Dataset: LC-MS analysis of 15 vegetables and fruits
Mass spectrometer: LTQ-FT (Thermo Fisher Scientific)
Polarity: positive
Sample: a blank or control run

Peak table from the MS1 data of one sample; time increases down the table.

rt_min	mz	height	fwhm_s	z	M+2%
63.29	649.840	4.9e3	16	-	-
63.33	526.062	4.6e3	14	-	-
63.33	552.366	4.4e3	16	-	-
63.33	736.482	3.2e3	16	-	-
63.37	581.437	5.9e3	16	-	-
63.37	613.738	5.4e3	16	-	-
63.37	526.067	5.4e3	25	-	-
63.37	690.453	4.8e3	14	-	-
63.37	480.320	4.2e3	18	-	-
63.45	526.083	4.8e3	14	-	-
63.45	198.185	3.5e3	30	-	-
63.45	736.500	3.3e3	18	-	-
63.49	526.076	5.9e3	14	-	-
63.49	581.452	5.7e3	21	-	-
63.49	613.755	5.6e3	16	-	-
63.49	649.855	5.4e3	14	-	-
63.49	552.384	4.6e3	16	-	-
63.49	690.472	4.5e3	18	-	-
63.49	480.332	4.0e3	21	-	-
63.52	327.271	4.9e3	18	-	-
63.52	552.374	4.2e3	23	-	-
63.56	581.461	5.5e3	16	-	-
63.56	613.765	5.4e3	18	-	-
63.56	526.090	5.3e3	14	-	-
63.56	649.866	4.6e3	16	-	-
63.56	552.394	4.4e3	14	-	-
63.56	480.344	3.9e3	7	-	-
63.68	581.415	5.2e3	18	-	-
63.68	526.044	4.7e3	16	-	-
63.68	357.245	4.1e3	23	-	-
63.68	480.304	3.9e3	23	-	-
63.72	613.717	5.5e3	18	-	-
63.72	333.300	3.8e3	30	-	-
63.72	359.261	3.8e3	28	-	-
63.83	249.206	5.8e3	115	-	-
63.83	357.245	5.0e3	23	-	-
63.83	552.350	4.4e3	30	-	-
63.87	581.427	7.5e3	11	-	-
63.87	526.054	7.1e3	11	-	-
63.87	613.727	7.0e3	11	-	-
